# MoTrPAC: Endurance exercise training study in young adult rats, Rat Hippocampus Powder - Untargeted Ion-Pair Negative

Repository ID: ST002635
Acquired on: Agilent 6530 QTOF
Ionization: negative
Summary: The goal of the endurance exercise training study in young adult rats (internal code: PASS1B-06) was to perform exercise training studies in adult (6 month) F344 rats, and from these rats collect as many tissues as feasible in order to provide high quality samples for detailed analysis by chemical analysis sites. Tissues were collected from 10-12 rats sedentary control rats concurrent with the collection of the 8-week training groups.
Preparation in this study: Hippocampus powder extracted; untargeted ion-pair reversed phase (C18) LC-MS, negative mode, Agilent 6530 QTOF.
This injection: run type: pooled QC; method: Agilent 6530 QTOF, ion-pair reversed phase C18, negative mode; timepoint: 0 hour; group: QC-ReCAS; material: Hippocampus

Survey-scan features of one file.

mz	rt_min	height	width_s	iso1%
401.899	16.35	2.3e3	51	-
1168.701	16.35	7.6e2	32	-
736.058	16.35	7.2e2	36	-
1040.035	16.37	7.2e2	47	-
554.345	16.37	7.1e2	26	-
580.117	16.37	6.9e2	25	-
950.534	16.37	6.5e2	40	-
604.365	16.38	1.6e3	7	-
1082.718	16.38	1.0e3	20	76
566.382	16.38	1.0e3	10	-
1010.840	16.38	9.3e2	20	-
651.079	16.38	8.3e2	48	-
390.310	16.38	7.6e2	18	-
812.001	16.38	6.5e2	12	-
696.480	16.40	1.6e3	5	-
445.371	16.40	1.1e3	8	-
975.897	16.40	8.4e2	16	-
556.249	16.40	8.3e2	5	-
910.994	16.40	8.0e2	38	-
834.044	16.40	7.7e2	26	-
506.243	16.40	7.5e2	5	-
1089.983	16.40	7.4e2	13	-
889.524	16.40	6.6e2	7	76
489.174	16.40	6.5e2	7	-
596.393	16.42	2.2e3	12	38
474.245	16.42	1.8e3	9	-
693.506	16.42	1.3e3	8	-
830.627	16.42	1.1e3	8	67
983.816	16.42	1.0e3	19	-
615.535	16.42	1.0e3	7	-
998.746	16.42	9.1e2	22	-
982.018	16.42	8.5e2	46	-
1124.204	16.42	8.4e2	25	-
769.322	16.42	8.3e2	11	-
477.218	16.43	1.2e3	6	-
443.249	16.43	1.1e3	8	-
684.345	16.43	1.1e3	15	-
750.072	16.43	7.8e2	17	-
467.287	16.43	7.3e2	13	-
820.637	16.43	7.0e2	6	-
1005.003	16.43	6.9e2	17	-
1024.254	16.43	6.6e2	8	-
830.520	16.43	6.5e2	35	-
913.586	16.45	1.4e3	7	75
854.300	16.45	1.0e3	15	-
357.280	16.45	9.2e2	11	-
561.360	16.45	9.0e2	20	-
559.223	16.45	7.3e2	7	-
599.504	16.47	1.3e3	6	-
870.566	16.47	8.6e2	27	-
568.316	16.47	8.6e2	37	-
566.102	16.47	7.4e2	20	-
896.978	16.47	7.0e2	19	-
891.532	16.48	8.4e2	24	-
515.258	16.48	8.2e2	7	-
561.486	16.48	7.9e2	4	-
997.738	16.48	6.9e2	14	-
354.227	16.50	2.3e3	10	30
931.529	16.50	1.2e3	19	79
599.543	16.50	8.7e2	8	-
862.509	16.50	8.6e2	8	-
417.323	16.50	7.4e2	7	-
1165.926	16.50	6.8e2	26	-
1122.995	16.52	1.6e3	39	43
867.540	16.52	1.6e3	16	-
953.041	16.52	1.5e3	31	-
436.231	16.52	1.3e3	7	-
433.256	16.52	1.1e3	9	-
937.881	16.52	1.0e3	7	79
861.523	16.52	8.5e2	11	-
937.582	16.53	9.3e2	6	-
1132.492	16.53	8.5e2	37	-
1077.142	16.53	7.1e2	32	-
399.322	16.53	6.8e2	24	-
990.988	16.53	6.7e2	26	-
112.987	16.55	1.0e3	13	-
1021.496	16.55	9.5e2	47	-
685.488	16.55	8.7e2	13	54
474.978	16.55	8.4e2	20	-
885.600	16.55	7.6e2	12	-
778.568	16.55	7.4e2	16	-
493.327	16.55	7.2e2	7	-
1173.949	16.55	6.7e2	32	-
869.572	16.57	1.7e3	19	-
459.327	16.57	1.1e3	10	-
750.541	16.57	1.0e3	9	-
741.452	16.57	9.5e2	15	-
312.173	16.57	8.4e2	11	-
858.513	16.57	7.1e2	25	-
931.758	16.57	6.6e2	12	-
869.067	16.57	6.5e2	11	-
1038.019	16.58	1.8e3	44	-
748.486	16.58	1.1e3	17	-
867.586	16.58	9.2e2	11	-
1016.737	16.58	7.1e2	24	-
878.555	16.60	1.5e3	13	-
794.586	16.60	1.4e3	15	-
337.237	16.60	9.5e2	26	-
410.162	16.60	7.6e2	21	-
856.506	16.60	7.5e2	10	-
